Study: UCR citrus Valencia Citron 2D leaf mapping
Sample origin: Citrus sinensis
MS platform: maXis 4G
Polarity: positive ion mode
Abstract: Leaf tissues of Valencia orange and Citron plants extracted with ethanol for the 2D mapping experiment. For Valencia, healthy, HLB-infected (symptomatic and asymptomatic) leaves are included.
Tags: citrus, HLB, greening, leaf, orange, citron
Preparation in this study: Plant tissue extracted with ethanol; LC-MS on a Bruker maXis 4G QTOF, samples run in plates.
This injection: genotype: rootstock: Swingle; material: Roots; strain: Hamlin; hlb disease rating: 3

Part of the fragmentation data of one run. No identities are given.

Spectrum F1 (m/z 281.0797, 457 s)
83.0842 / 8%; 85.0284 / 10%; 171.1448 / 12%; 177.1596 / 11%; 202.9528 / 8%; 215.0687 / 10%; 217.1681 / 13%; 239.0970 / 8%; 239.9989 / 9%; 252.0676 / 8%; 258.0831 / 12%; 263.2375 / 12%; 268.0914 / 9%; 281.0808 / 100%

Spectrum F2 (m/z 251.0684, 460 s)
145.0016 / 34%; 163.0276 / 34%; 177.0937 / 27%; 190.9649 / 55%; 191.1340 / 39%; 203.9095 / 37%; 221.0706 / 33%; 226.9688 / 54%; 226.9947 / 42%; 227.9285 / 25%; 229.0918 / 100%; 229.9953 / 33%; 237.0581 / 18%; 243.0603 / 43%

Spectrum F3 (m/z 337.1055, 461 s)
155.0824 / 9%; 191.0334 / 7%; 219.0367 / 13%; 229.1007 / 9%; 233.1066 / 8%; 248.0567 / 9%; 273.0912 / 9%; 283.0505 / 8%; 290.0571 / 8%; 312.9028 / 8%; 315.1110 / 16%; 319.2897 / 9%; 335.2551 / 8%; 337.1037 / 100%

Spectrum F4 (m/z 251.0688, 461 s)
109.1025 / 10%; 117.0943 / 7%; 152.9533 / 7%; 181.0381 / 7%; 187.0806 / 8%; 188.9890 / 7%; 195.0633 / 9%; 200.9507 / 13%; 209.9461 / 9%; 210.9170 / 10%; 232.9403 / 7%; 240.0477 / 8%; 241.0935 / 12%; 251.0712 / 100%

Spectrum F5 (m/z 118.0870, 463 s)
103.0170 / 7%; 118.0859 / 100%

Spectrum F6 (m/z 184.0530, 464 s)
125.9896 / 12%; 133.9473 / 12%; 142.9825 / 12%; 152.0342 / 11%; 154.9582 / 14%; 157.0652 / 16%; 159.9802 / 16%; 161.0379 / 29%; 170.0426 / 100%; 170.2049 / 18%; 171.0451 / 14%; 175.8100 / 15%; 179.0481 / 26%; 182.0501 / 26%

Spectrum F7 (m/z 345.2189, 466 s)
120.9673 / 68%; 123.0435 / 100%; 139.0146 / 16%; 154.9416 / 18%; 163.1533 / 21%; 203.1766 / 23%; 213.0569 / 22%; 231.0691 / 17%; 233.0886 / 88%; 243.1734 / 76%; 264.0817 / 17%; 314.0957 / 15%; 343.2225 / 95%; 343.3477 / 17%

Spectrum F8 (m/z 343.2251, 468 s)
81.0321 / 17%; 98.9851 / 15%; 107.0756 / 11%; 120.9678 / 15%; 123.0404 / 100%; 135.1116 / 8%; 136.9286 / 7%; 141.0511 / 21%; 173.0231 / 8%; 233.0928 / 14%; 243.1712 / 65%; 244.1717 / 12%; 261.1824 / 14%; 343.2240 / 89%

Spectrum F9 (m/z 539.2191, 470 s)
201.0437 / 4%; 234.1291 / 4%; 244.0610 / 31%; 245.0640 / 5%; 250.1601 / 21%; 272.0568 / 81%; 273.0609 / 19%; 274.0709 / 12%; 281.0807 / 4%; 481.1740 / 6%; 507.5013 / 6%; 521.2062 / 18%; 522.2172 / 7%; 539.2186 / 100%

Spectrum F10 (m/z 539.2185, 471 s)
201.0414 / 4%; 234.1302 / 7%; 244.0620 / 39%; 245.0667 / 6%; 248.1446 / 4%; 250.1591 / 13%; 272.0554 / 74%; 273.0634 / 7%; 274.0682 / 8%; 281.0778 / 9%; 481.1783 / 5%; 521.2071 / 24%; 522.2095 / 7%; 539.2178 / 100%

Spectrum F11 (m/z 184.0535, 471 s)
147.0392 / 17%; 152.0348 / 27%; 161.0398 / 41%; 161.2050 / 17%; 170.0417 / 100%; 172.0346 / 17%; 172.9678 / 28%; 173.0462 / 31%; 174.9872 / 23%; 178.0306 / 24%; 178.0629 / 23%; 179.0523 / 69%; 182.0525 / 25%; 182.0976 / 20%

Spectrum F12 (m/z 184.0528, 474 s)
115.9845 / 21%; 141.1819 / 20%; 152.0324 / 25%; 155.0840 / 16%; 159.9712 / 27%; 160.9923 / 21%; 161.0400 / 42%; 161.2044 / 16%; 169.0614 / 18%; 170.0405 / 100%; 172.0389 / 39%; 179.0474 / 69%; 181.0157 / 16%; 182.0484 / 21%

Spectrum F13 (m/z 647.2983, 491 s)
243.1749 / 4%; 321.1475 / 41%; 322.1498 / 19%; 323.1510 / 4%; 345.2393 / 14%; 346.2412 / 9%; 349.1424 / 100%; 350.1455 / 21%; 351.1402 / 3%

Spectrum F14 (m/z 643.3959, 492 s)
81.0326 / 8%; 125.0574 / 17%; 163.1491 / 8%; 243.1727 / 21%; 246.9812 / 4%; 321.1489 / 62%; 322.1501 / 5%; 327.1646 / 7%; 345.2429 / 100%; 346.2446 / 23%; 349.1414 / 81%; 350.1471 / 11%; 421.1452 / 7%; 497.1240 / 4%

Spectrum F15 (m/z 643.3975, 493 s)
81.0317 / 11%; 125.0539 / 11%; 133.0864 / 9%; 231.0984 / 11%; 243.1738 / 31%; 244.1726 / 8%; 252.0625 / 9%; 321.1461 / 69%; 345.2087 / 12%; 345.2412 / 100%; 346.2524 / 16%; 349.1424 / 46%; 526.7701 / 8%; 636.2491 / 9%

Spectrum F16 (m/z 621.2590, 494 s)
248.0943 / 6%; 252.1379 / 16%; 310.0680 / 6%; 310.1097 / 9%; 321.1467 / 11%; 324.0848 / 9%; 338.1061 / 39%; 339.1126 / 11%; 340.1196 / 37%; 341.1212 / 8%; 390.0976 / 7%; 420.1438 / 16%; 438.1631 / 7%; 621.2595 / 100%

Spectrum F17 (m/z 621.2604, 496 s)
105.0722 / 10%; 252.1395 / 13%; 310.0704 / 9%; 321.1475 / 92%; 322.1468 / 42%; 338.1042 / 79%; 339.1005 / 8%; 340.1194 / 45%; 390.0979 / 10%; 420.1496 / 22%; 486.4899 / 12%; 547.2227 / 13%; 603.2637 / 11%; 621.2628 / 100%

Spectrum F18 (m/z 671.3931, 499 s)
81.0322 / 7%; 125.0591 / 7%; 243.1721 / 31%; 244.1762 / 4%; 271.0966 / 13%; 327.1619 / 18%; 328.1611 / 5%; 345.2413 / 62%; 346.2440 / 20%; 349.1409 / 100%; 350.1438 / 10%; 367.1508 / 27%

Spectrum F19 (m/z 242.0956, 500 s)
131.0459 / 27%; 147.1148 / 27%; 173.0370 / 19%; 175.0385 / 18%; 182.0427 / 100%; 189.0562 / 27%; 191.0502 / 55%; 195.0542 / 43%; 200.1983 / 28%; 201.0691 / 20%; 210.0746 / 68%; 212.7771 / 17%; 218.0674 / 30%; 219.0756 / 44%

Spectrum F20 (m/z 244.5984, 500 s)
153.0441 / 12%; 167.0943 / 7%; 173.0379 / 11%; 182.0415 / 64%; 183.0465 / 15%; 189.0567 / 10%; 191.0472 / 9%; 195.0480 / 7%; 201.0600 / 10%; 210.0737 / 100%; 219.0798 / 42%; 222.0829 / 16%; 233.0918 / 7%; 242.0967 / 25%

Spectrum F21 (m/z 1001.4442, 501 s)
243.1750 / 4%; 345.2432 / 18%; 349.0892 / 5%; 349.1417 / 100%; 350.1466 / 24%; 367.1519 / 28%; 368.1567 / 8%; 672.3972 / 4%; 675.2950 / 27%; 676.2955 / 11%; 677.2917 / 3%

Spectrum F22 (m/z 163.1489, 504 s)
81.0713 / 15%; 95.0798 / 6%; 107.0859 / 16%; 121.1001 / 8%; 135.0794 / 8%; 143.9960 / 7%; 148.0912 / 6%; 161.0354 / 15%; 163.1504 / 100%

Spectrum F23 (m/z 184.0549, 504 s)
114.9656 / 15%; 117.9776 / 13%; 130.9991 / 16%; 141.9552 / 31%; 151.0354 / 16%; 152.0325 / 38%; 155.9767 / 13%; 159.9734 / 22%; 161.0365 / 100%; 170.0410 / 17%; 172.9668 / 15%; 179.0458 / 32%; 182.0511 / 61%; 184.0529 / 27%

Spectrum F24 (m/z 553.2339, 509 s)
215.0600 / 4%; 234.1269 / 3%; 250.1627 / 5%; 258.0768 / 30%; 259.0753 / 3%; 273.0676 / 6%; 286.0724 / 72%; 287.0754 / 13%; 288.0855 / 11%; 338.1056 / 3%; 379.2592 / 3%; 535.2192 / 11%; 536.2275 / 6%; 553.2352 / 100%

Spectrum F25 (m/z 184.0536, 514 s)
97.9702 / 22%; 113.9686 / 43%; 120.9110 / 64%; 127.9751 / 21%; 141.9575 / 100%; 143.9577 / 32%; 144.0003 / 29%; 147.1386 / 36%; 159.9688 / 65%; 161.0359 / 49%; 170.0397 / 92%; 172.9707 / 32%; 179.0473 / 24%; 182.0484 / 43%

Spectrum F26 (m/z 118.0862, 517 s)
105.5378 / 6%; 118.0861 / 100%

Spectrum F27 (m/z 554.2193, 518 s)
215.0604 / 7%; 250.1604 / 13%; 251.1633 / 9%; 258.0779 / 22%; 286.0702 / 29%; 287.0695 / 7%; 288.0865 / 8%; 310.1092 / 26%; 311.1082 / 6%; 313.2487 / 6%; 338.1039 / 49%; 339.1104 / 10%; 537.2376 / 6%; 554.2195 / 100%

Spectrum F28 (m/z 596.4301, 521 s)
83.0480 / 6%; 175.1487 / 6%; 196.1129 / 5%; 203.1815 / 6%; 215.1460 / 6%; 313.1434 / 6%; 319.2460 / 5%; 354.1291 / 5%; 435.3383 / 6%; 493.3300 / 9%; 537.3929 / 28%; 538.4025 / 7%; 594.3853 / 4%; 596.4252 / 100%

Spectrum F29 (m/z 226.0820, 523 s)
95.0143 / 24%; 129.0681 / 55%; 147.0395 / 33%; 155.0638 / 23%; 155.0860 / 51%; 159.0478 / 38%; 175.0382 / 95%; 183.0576 / 26%; 187.0424 / 60%; 189.0525 / 36%; 201.0537 / 35%; 211.0748 / 59%; 213.0545 / 100%; 214.0603 / 34%

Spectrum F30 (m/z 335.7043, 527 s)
146.1040 / 67%; 149.0674 / 96%; 195.0590 / 88%; 201.1108 / 100%; 215.0546 / 81%; 221.0459 / 73%; 233.0700 / 98%; 240.1413 / 73%; 267.1638 / 81%; 294.1613 / 69%; 306.1066 / 69%; 306.1974 / 96%; 315.6849 / 71%; 325.1661 / 71%

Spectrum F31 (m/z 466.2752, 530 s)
157.0925 / 5%; 194.0944 / 5%; 220.1111 / 8%; 221.1195 / 9%; 234.1305 / 9%; 235.1379 / 22%; 241.1243 / 5%; 250.1595 / 100%; 251.1645 / 17%; 316.2032 / 8%; 339.2894 / 33%; 340.2917 / 8%; 410.2092 / 5%; 466.2751 / 83%

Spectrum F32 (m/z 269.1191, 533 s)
146.0332 / 24%; 163.0575 / 21%; 179.0804 / 22%; 195.1295 / 24%; 204.0633 / 30%; 213.0674 / 22%; 216.0828 / 23%; 219.0921 / 23%; 222.0784 / 37%; 228.0930 / 100%; 237.0962 / 87%; 252.8859 / 23%; 260.1193 / 41%; 269.1194 / 26%

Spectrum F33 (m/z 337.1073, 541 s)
141.0224 / 10%; 163.1512 / 9%; 195.0498 / 12%; 197.1176 / 11%; 239.1130 / 11%; 253.1928 / 9%; 262.0199 / 12%; 262.1563 / 9%; 269.8964 / 9%; 276.9203 / 9%; 284.1158 / 16%; 302.8967 / 10%; 305.1887 / 9%; 337.1039 / 100%

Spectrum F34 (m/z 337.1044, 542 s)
141.0561 / 11%; 159.0316 / 18%; 183.0994 / 12%; 190.0467 / 13%; 224.0833 / 11%; 291.1069 / 13%; 295.1417 / 11%; 299.8993 / 15%; 308.8934 / 15%; 316.6578 / 14%; 326.0634 / 14%; 333.0713 / 17%; 335.2971 / 11%; 337.1037 / 100%

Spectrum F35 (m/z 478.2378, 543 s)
213.0555 / 6%; 220.1215 / 5%; 221.1188 / 6%; 234.1273 / 10%; 235.1370 / 25%; 248.1472 / 6%; 250.1604 / 100%; 251.0711 / 29%; 251.1633 / 25%; 269.0782 / 7%; 316.2082 / 12%; 319.1344 / 5%; 422.1784 / 6%; 478.2380 / 64%

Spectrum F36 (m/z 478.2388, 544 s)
194.0971 / 10%; 195.1033 / 4%; 213.0574 / 7%; 220.1120 / 16%; 234.1289 / 17%; 235.1369 / 25%; 250.1588 / 100%; 251.0684 / 12%; 251.1643 / 22%; 316.2101 / 10%; 356.1381 / 5%; 395.1558 / 5%; 422.1828 / 6%; 478.2367 / 60%

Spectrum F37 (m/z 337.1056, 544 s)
100.9857 / 14%; 133.0978 / 12%; 147.0314 / 12%; 184.0399 / 13%; 196.0629 / 15%; 211.0642 / 12%; 213.0487 / 13%; 239.1640 / 12%; 260.0394 / 12%; 291.8986 / 13%; 307.1876 / 14%; 313.1916 / 13%; 313.6579 / 14%; 337.1042 / 100%

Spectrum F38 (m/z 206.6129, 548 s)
93.0740 / 5%; 135.1190 / 4%; 146.9956 / 4%; 164.1041 / 4%; 165.0782 / 3%; 173.1089 / 3%; 174.0948 / 4%; 174.1111 / 3%; 181.1072 / 5%; 186.0993 / 8%; 195.1058 / 46%; 197.1012 / 4%; 204.1102 / 100%; 205.1090 / 8%

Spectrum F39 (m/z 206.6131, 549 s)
81.0690 / 5%; 107.0852 / 7%; 125.9874 / 3%; 146.9964 / 5%; 149.0842 / 3%; 158.9006 / 4%; 161.0141 / 3%; 162.0066 / 6%; 168.0990 / 8%; 173.1095 / 8%; 183.1017 / 5%; 186.0995 / 7%; 195.1044 / 55%; 204.1104 / 100%

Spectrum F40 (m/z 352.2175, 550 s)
79.0535 / 4%; 93.0672 / 4%; 110.9766 / 4%; 119.0859 / 3%; 128.9864 / 7%; 145.0988 / 4%; 154.0996 / 3%; 181.1086 / 9%; 186.0991 / 7%; 195.1058 / 14%; 204.1109 / 15%; 213.1137 / 7%; 333.2400 / 5%; 352.2179 / 100%

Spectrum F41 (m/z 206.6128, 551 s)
79.0543 / 17%; 95.0852 / 8%; 109.1033 / 8%; 149.0135 / 5%; 153.0918 / 5%; 159.0953 / 6%; 164.1026 / 9%; 168.1015 / 5%; 186.0992 / 12%; 187.0992 / 5%; 189.0116 / 5%; 190.1105 / 5%; 195.1060 / 72%; 204.1106 / 100%

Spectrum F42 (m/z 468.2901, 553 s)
149.0144 / 14%; 184.1091 / 20%; 196.1127 / 53%; 221.1156 / 26%; 235.1337 / 27%; 237.0701 / 14%; 250.1608 / 100%; 252.1773 / 84%; 339.2987 / 13%; 400.8871 / 13%; 412.2318 / 27%; 413.2331 / 26%; 466.2758 / 54%; 468.2916 / 74%

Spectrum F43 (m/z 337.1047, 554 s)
156.8943 / 11%; 203.1848 / 12%; 208.9507 / 14%; 229.0742 / 11%; 233.2044 / 14%; 267.1299 / 13%; 276.9324 / 12%; 311.1601 / 13%; 311.1952 / 15%; 324.1800 / 11%; 327.1624 / 24%; 329.2043 / 21%; 335.1157 / 12%; 337.1067 / 100%

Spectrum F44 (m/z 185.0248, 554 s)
124.0433 / 17%; 131.0692 / 10%; 132.9605 / 15%; 132.9911 / 11%; 133.9659 / 13%; 148.8282 / 15%; 152.0328 / 16%; 161.0379 / 34%; 170.0421 / 100%; 178.9893 / 12%; 179.0297 / 11%; 179.0529 / 27%; 182.0507 / 33%; 182.1062 / 14%

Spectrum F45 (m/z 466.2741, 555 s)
169.1016 / 7%; 182.0683 / 6%; 220.1148 / 8%; 234.1265 / 11%; 235.1415 / 8%; 237.0862 / 7%; 238.1614 / 8%; 250.1614 / 100%; 251.1611 / 27%; 311.1874 / 7%; 316.1991 / 7%; 339.2846 / 8%; 464.2629 / 14%; 466.2765 / 98%

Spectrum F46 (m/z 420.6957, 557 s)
257.0786 / 5%; 326.1016 / 4%; 332.1184 / 23%; 333.1224 / 5%; 341.1250 / 100%; 342.1216 / 13%; 345.0682 / 4%; 350.1296 / 59%; 351.1312 / 8%; 353.1333 / 6%; 359.1357 / 7%; 366.1553 / 4%; 387.1144 / 5%; 405.1272 / 4%

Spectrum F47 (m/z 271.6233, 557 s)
175.0362 / 7%; 182.0441 / 5%; 184.0402 / 5%; 194.0623 / 8%; 203.0667 / 84%; 206.0724 / 4%; 212.0705 / 100%; 213.0807 / 4%; 215.0757 / 27%; 217.0778 / 6%; 221.0769 / 14%; 224.0795 / 24%; 226.0827 / 48%; 235.0882 / 16%

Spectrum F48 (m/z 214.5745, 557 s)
152.0312 / 7%; 153.0357 / 6%; 154.0483 / 6%; 155.0140 / 6%; 161.0390 / 10%; 163.0412 / 6%; 165.0679 / 6%; 170.0355 / 7%; 193.0307 / 7%; 194.0605 / 22%; 203.0662 / 74%; 205.0204 / 7%; 206.0626 / 6%; 212.0730 / 100%

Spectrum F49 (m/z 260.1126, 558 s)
173.0591 / 29%; 189.0536 / 29%; 201.0568 / 29%; 202.0271 / 29%; 203.0287 / 25%; 203.0672 / 37%; 205.0493 / 34%; 212.0688 / 31%; 217.0504 / 50%; 224.0795 / 29%; 229.0495 / 100%; 230.0486 / 26%; 243.0642 / 48%; 244.0755 / 29%

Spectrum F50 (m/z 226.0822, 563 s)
116.9728 / 52%; 131.0013 / 32%; 159.0439 / 43%; 175.0398 / 100%; 188.0432 / 25%; 201.0632 / 29%; 203.0720 / 26%; 203.1271 / 36%; 212.0674 / 27%; 212.1317 / 46%; 213.0578 / 30%; 214.0650 / 40%; 221.1423 / 36%; 224.0757 / 42%

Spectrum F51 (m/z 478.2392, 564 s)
213.0531 / 13%; 220.1117 / 7%; 234.1294 / 14%; 235.1354 / 15%; 250.1595 / 100%; 251.0687 / 11%; 251.1628 / 17%; 252.1755 / 9%; 253.1815 / 7%; 269.0820 / 10%; 316.2048 / 6%; 353.3039 / 8%; 424.1865 / 7%; 478.2338 / 25%

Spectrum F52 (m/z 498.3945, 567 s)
114.0901 / 5%; 123.1176 / 7%; 159.1181 / 7%; 185.1315 / 5%; 199.1435 / 8%; 203.0697 / 5%; 229.0846 / 6%; 252.1878 / 5%; 283.1855 / 5%; 337.2852 / 6%; 381.1417 / 6%; 487.0769 / 6%; 496.3323 / 6%; 498.3947 / 100%

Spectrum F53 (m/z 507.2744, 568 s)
201.0671 / 7%; 229.0472 / 5%; 257.0859 / 18%; 259.0991 / 8%; 271.0971 / 12%; 281.0823 / 13%; 299.0966 / 6%; 313.1050 / 9%; 313.1449 / 100%; 314.1486 / 24%; 315.2279 / 6%; 331.8994 / 5%; 415.1061 / 12%; 483.1710 / 17%

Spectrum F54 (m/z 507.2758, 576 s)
215.0403 / 4%; 217.0532 / 3%; 229.0535 / 6%; 245.0802 / 3%; 257.0829 / 18%; 258.0825 / 3%; 271.0984 / 8%; 281.0738 / 3%; 313.1448 / 100%; 314.1502 / 22%; 507.2737 / 5%

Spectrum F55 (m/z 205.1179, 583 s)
122.0788 / 9%; 124.9927 / 19%; 139.9853 / 11%; 141.0558 / 12%; 148.9914 / 12%; 161.0729 / 13%; 163.1450 / 9%; 172.0361 / 14%; 173.1065 / 9%; 176.0831 / 10%; 185.0537 / 10%; 189.1206 / 9%; 196.1133 / 25%; 205.1180 / 100%

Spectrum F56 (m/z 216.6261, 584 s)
109.1036 / 20%; 116.9727 / 17%; 133.9327 / 14%; 158.0742 / 14%; 165.1081 / 16%; 169.9879 / 20%; 170.0448 / 21%; 170.9599 / 16%; 180.0876 / 15%; 184.0555 / 15%; 191.1186 / 17%; 196.1149 / 41%; 205.1187 / 100%; 214.1241 / 33%

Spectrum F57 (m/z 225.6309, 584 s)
100.9921 / 4%; 143.0011 / 5%; 165.1147 / 5%; 170.1217 / 5%; 173.1080 / 9%; 182.1171 / 10%; 184.1112 / 5%; 187.1073 / 7%; 196.1113 / 41%; 203.1406 / 6%; 205.1169 / 54%; 206.1185 / 5%; 214.1222 / 100%; 224.0780 / 6%

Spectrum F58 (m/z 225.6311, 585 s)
100.9970 / 6%; 165.1091 / 7%; 174.1161 / 5%; 181.9736 / 7%; 184.1132 / 5%; 185.0523 / 7%; 187.1065 / 7%; 196.1124 / 9%; 200.9692 / 6%; 205.0867 / 8%; 205.1179 / 41%; 213.0550 / 5%; 214.1232 / 100%; 224.0934 / 6%

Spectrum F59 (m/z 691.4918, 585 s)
205.1174 / 3%; 354.2341 / 45%; 354.7335 / 20%; 355.2383 / 4%; 357.2412 / 100%; 358.2439 / 20%; 521.3621 / 13%; 521.8605 / 8%; 522.3662 / 4%

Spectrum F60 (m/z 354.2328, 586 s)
81.0676 / 2%; 95.0862 / 4%; 109.1002 / 2%; 128.9857 / 2%; 133.0978 / 2%; 146.9936 / 2%; 149.1356 / 2%; 182.1143 / 2%; 191.1242 / 3%; 205.1179 / 7%; 317.2494 / 5%; 331.3080 / 2%; 335.2611 / 6%; 354.2333 / 100%

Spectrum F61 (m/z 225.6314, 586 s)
82.0761 / 6%; 95.0800 / 7%; 128.9830 / 7%; 157.1064 / 8%; 166.1126 / 9%; 170.1145 / 11%; 175.0383 / 12%; 178.9979 / 6%; 182.1166 / 15%; 191.0990 / 7%; 196.1172 / 19%; 205.1168 / 100%; 213.0566 / 11%; 214.1237 / 56%

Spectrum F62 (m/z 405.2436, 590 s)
95.0853 / 16%; 107.0835 / 11%; 121.1008 / 15%; 131.0495 / 30%; 163.1498 / 14%; 189.0550 / 73%; 203.0718 / 25%; 255.1001 / 64%; 269.1155 / 25%; 281.1182 / 15%; 309.1463 / 18%; 335.1302 / 11%; 403.1893 / 100%; 405.2378 / 40%

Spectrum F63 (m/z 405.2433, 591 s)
163.1494 / 17%; 189.0546 / 43%; 190.0592 / 11%; 203.0722 / 10%; 229.0884 / 7%; 243.1042 / 11%; 255.1009 / 54%; 256.1053 / 6%; 269.1190 / 18%; 270.1261 / 5%; 281.1185 / 11%; 309.1515 / 7%; 403.1885 / 100%; 405.2416 / 51%

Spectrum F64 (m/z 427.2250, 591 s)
121.1065 / 8%; 169.0660 / 6%; 229.1305 / 6%; 264.1785 / 7%; 278.9896 / 7%; 283.1302 / 6%; 313.1402 / 7%; 325.8535 / 6%; 339.1614 / 10%; 381.1623 / 9%; 381.2080 / 98%; 382.2119 / 20%; 383.2140 / 8%; 427.2214 / 100%

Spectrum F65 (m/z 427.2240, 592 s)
101.0668 / 12%; 242.1335 / 9%; 250.1590 / 10%; 267.0952 / 9%; 271.1070 / 10%; 320.0692 / 9%; 325.1306 / 12%; 328.2308 / 9%; 380.0684 / 9%; 381.2095 / 56%; 382.2125 / 13%; 402.9496 / 9%; 422.2213 / 9%; 427.2252 / 100%

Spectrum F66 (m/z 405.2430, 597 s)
131.0503 / 15%; 147.1164 / 13%; 163.1486 / 48%; 189.0558 / 100%; 190.0600 / 13%; 203.0724 / 23%; 243.1027 / 27%; 255.1029 / 100%; 256.1021 / 22%; 269.1192 / 85%; 270.1201 / 16%; 281.1169 / 26%; 295.1293 / 13%; 405.2408 / 49%

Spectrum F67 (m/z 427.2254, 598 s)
161.1340 / 4%; 163.1521 / 5%; 210.9089 / 5%; 271.0898 / 4%; 312.1184 / 4%; 313.1444 / 20%; 314.1476 / 10%; 318.1086 / 4%; 338.0996 / 4%; 374.0179 / 4%; 381.1711 / 5%; 381.2095 / 12%; 396.2617 / 5%; 427.2250 / 100%

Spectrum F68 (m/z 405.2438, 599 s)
131.0504 / 12%; 149.1299 / 11%; 159.0466 / 14%; 163.1486 / 36%; 189.0565 / 100%; 199.0406 / 23%; 203.0738 / 20%; 229.0850 / 18%; 243.1026 / 20%; 255.1040 / 99%; 256.1076 / 13%; 269.1183 / 81%; 281.1167 / 22%; 405.2487 / 28%

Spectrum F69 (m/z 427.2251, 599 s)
95.0852 / 5%; 161.1413 / 6%; 203.1787 / 8%; 265.0847 / 8%; 285.1061 / 5%; 301.9110 / 5%; 313.1461 / 13%; 322.0652 / 7%; 350.1268 / 7%; 356.2190 / 6%; 378.8642 / 6%; 381.2064 / 12%; 419.0063 / 6%; 427.2276 / 100%

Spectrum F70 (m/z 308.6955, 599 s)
83.0486 / 14%; 157.1050 / 21%; 197.0497 / 13%; 238.1518 / 17%; 238.9147 / 17%; 247.1580 / 14%; 265.1676 / 19%; 283.1817 / 21%; 286.1885 / 25%; 294.6843 / 52%; 295.8556 / 15%; 297.1844 / 100%; 306.6988 / 18%; 308.6924 / 16%

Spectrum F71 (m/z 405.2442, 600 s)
163.1502 / 27%; 189.0558 / 100%; 203.0725 / 33%; 243.1008 / 37%; 255.1046 / 39%; 269.1164 / 61%; 273.0714 / 23%; 281.1197 / 27%; 285.1600 / 18%; 379.7029 / 29%; 391.7158 / 21%; 402.6876 / 27%; 403.1977 / 28%; 405.2465 / 45%

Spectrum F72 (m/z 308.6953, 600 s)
177.1308 / 16%; 199.0692 / 31%; 203.1879 / 16%; 238.1479 / 37%; 238.9156 / 18%; 245.9568 / 20%; 247.1546 / 34%; 273.1532 / 22%; 294.6855 / 100%; 295.1836 / 62%; 297.1858 / 52%; 297.6879 / 46%; 306.1877 / 20%; 306.6979 / 30%

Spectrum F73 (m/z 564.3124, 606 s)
154.9088 / 14%; 173.0951 / 14%; 184.1146 / 20%; 194.1008 / 20%; 215.0329 / 14%; 257.0836 / 27%; 287.1320 / 17%; 313.1468 / 100%; 314.1487 / 45%; 335.1781 / 15%; 337.1085 / 16%; 454.2456 / 30%; 498.2666 / 14%; 564.3134 / 83%

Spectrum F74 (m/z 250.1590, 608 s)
112.0255 / 5%; 146.9945 / 5%; 150.0915 / 4%; 169.1087 / 8%; 205.1246 / 4%; 219.0825 / 6%; 219.1358 / 38%; 220.1324 / 6%; 221.0010 / 4%; 228.1388 / 100%; 236.1460 / 6%; 237.1255 / 8%; 240.1402 / 5%; 250.1618 / 10%

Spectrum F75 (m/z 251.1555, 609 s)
83.0826 / 6%; 112.9957 / 5%; 128.9876 / 12%; 146.9928 / 6%; 167.0677 / 8%; 196.9169 / 6%; 205.1144 / 5%; 214.1214 / 8%; 219.1332 / 39%; 228.0913 / 8%; 228.1385 / 100%; 237.1434 / 18%; 245.1020 / 5%; 251.1572 / 10%

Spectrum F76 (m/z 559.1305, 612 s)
223.0588 / 1%; 224.0657 / 1%; 225.0466 / 2%; 226.0399 / 1%; 267.0026 / 1%; 371.1142 / 1%; 372.1071 / 1%; 373.1036 / 2%; 374.0947 / 1%; 379.8624 / 1%; 499.1511 / 1%; 556.3434 / 1%; 557.3118 / 1%; 559.1311 / 100%

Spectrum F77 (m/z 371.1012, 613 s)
91.0582 / 11%; 221.0115 / 10%; 267.0022 / 16%; 268.9686 / 17%; 269.9763 / 13%; 285.0094 / 70%; 287.0044 / 14%; 299.0566 / 11%; 300.1473 / 11%; 349.0641 / 13%; 355.0688 / 100%; 356.0730 / 15%; 357.0749 / 23%; 371.1017 / 15%

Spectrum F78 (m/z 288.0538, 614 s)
113.0603 / 37%; 118.0927 / 22%; 185.0603 / 24%; 223.0197 / 30%; 224.0314 / 23%; 229.0871 / 54%; 247.9657 / 26%; 266.0735 / 100%; 267.1902 / 25%; 275.0846 / 54%; 279.7766 / 27%; 280.0308 / 32%; 281.0287 / 43%; 286.3086 / 40%

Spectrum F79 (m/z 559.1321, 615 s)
135.1074 / 4%; 200.9289 / 3%; 227.0490 / 4%; 236.9535 / 5%; 260.1009 / 4%; 371.1045 / 4%; 373.1003 / 6%; 473.0621 / 4%; 473.2709 / 4%; 497.1728 / 3%; 531.0154 / 3%; 533.7680 / 5%; 557.2681 / 4%; 559.1349 / 100%

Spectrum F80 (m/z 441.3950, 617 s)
97.1011 / 10%; 139.0107 / 11%; 155.0192 / 12%; 160.1106 / 12%; 332.3531 / 12%; 339.2255 / 16%; 341.2372 / 17%; 357.2403 / 10%; 374.9727 / 10%; 395.2188 / 14%; 396.2216 / 13%; 414.3342 / 12%; 421.2149 / 11%; 441.3973 / 100%

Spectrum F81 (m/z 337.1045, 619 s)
111.0803 / 15%; 195.0328 / 17%; 238.0518 / 17%; 246.2422 / 12%; 269.8496 / 13%; 298.1732 / 12%; 303.0228 / 14%; 309.1044 / 13%; 313.8825 / 19%; 318.8979 / 14%; 329.8679 / 15%; 331.7855 / 13%; 335.2392 / 12%; 337.1076 / 100%

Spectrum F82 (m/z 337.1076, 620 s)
95.0854 / 10%; 175.1118 / 13%; 213.1145 / 11%; 215.1248 / 11%; 241.0815 / 12%; 247.0721 / 16%; 273.8583 / 12%; 278.9005 / 11%; 281.0149 / 12%; 287.0804 / 10%; 304.1607 / 11%; 310.0647 / 11%; 330.9200 / 16%; 337.1056 / 100%

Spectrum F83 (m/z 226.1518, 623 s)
116.9700 / 16%; 117.9768 / 14%; 131.0496 / 32%; 137.0898 / 13%; 147.0462 / 18%; 158.9640 / 31%; 161.9673 / 47%; 165.0736 / 17%; 175.0374 / 100%; 187.0772 / 16%; 206.1479 / 14%; 213.0533 / 46%; 214.0684 / 24%; 221.1555 / 28%

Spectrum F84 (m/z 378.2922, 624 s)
112.0301 / 7%; 137.1342 / 5%; 149.0090 / 6%; 167.0252 / 6%; 223.0512 / 9%; 245.1598 / 8%; 313.1380 / 7%; 341.2407 / 18%; 341.3052 / 17%; 342.2444 / 6%; 359.2484 / 23%; 359.3142 / 16%; 360.3225 / 4%; 378.2899 / 100%

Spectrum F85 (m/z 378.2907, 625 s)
85.1011 / 5%; 112.0299 / 8%; 130.9995 / 5%; 223.0496 / 14%; 245.1568 / 5%; 267.2717 / 9%; 313.1433 / 8%; 323.2254 / 7%; 341.2388 / 13%; 341.3087 / 26%; 359.2504 / 20%; 359.3188 / 13%; 360.3182 / 6%; 378.2898 / 100%

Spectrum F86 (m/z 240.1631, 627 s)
81.0690 / 20%; 97.0974 / 16%; 148.9693 / 12%; 149.0128 / 50%; 166.9658 / 12%; 167.0232 / 50%; 175.0434 / 18%; 189.0557 / 19%; 209.9827 / 13%; 217.1499 / 89%; 218.9552 / 14%; 226.1526 / 100%; 228.1463 / 12%; 228.7501 / 12%

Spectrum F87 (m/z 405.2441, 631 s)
174.8980 / 3%; 203.1864 / 3%; 211.0751 / 10%; 215.0759 / 5%; 227.0745 / 9%; 228.0777 / 5%; 242.1250 / 3%; 243.0436 / 3%; 243.1051 / 34%; 244.0997 / 4%; 335.1314 / 6%; 373.2116 / 6%; 403.1849 / 4%; 405.2437 / 100%

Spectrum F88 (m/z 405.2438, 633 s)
135.0283 / 4%; 187.1468 / 7%; 210.7854 / 6%; 227.0710 / 13%; 228.0791 / 6%; 243.1022 / 23%; 244.1112 / 9%; 285.0764 / 5%; 307.0155 / 5%; 364.7790 / 6%; 366.9194 / 5%; 372.8396 / 5%; 403.2016 / 7%; 405.2441 / 100%

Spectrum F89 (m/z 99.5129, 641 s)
88.0022 / 100%; 88.5168 / 94%; 90.5094 / 86%; 97.0115 / 72%; 99.5144 / 94%

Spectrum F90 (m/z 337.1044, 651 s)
135.0463 / 9%; 141.0109 / 9%; 151.1192 / 11%; 158.9565 / 9%; 161.1329 / 10%; 163.9081 / 12%; 193.1967 / 14%; 209.1305 / 9%; 228.0766 / 13%; 281.0720 / 11%; 308.0898 / 10%; 329.8965 / 9%; 331.8600 / 13%; 337.1053 / 100%

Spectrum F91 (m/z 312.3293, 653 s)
88.0732 / 6%; 105.0318 / 5%; 151.9435 / 4%; 187.0427 / 4%; 215.0288 / 8%; 220.1142 / 6%; 256.9340 / 3%; 257.0839 / 14%; 269.2855 / 6%; 273.8467 / 5%; 310.3171 / 6%; 310.8173 / 4%; 312.3290 / 100%
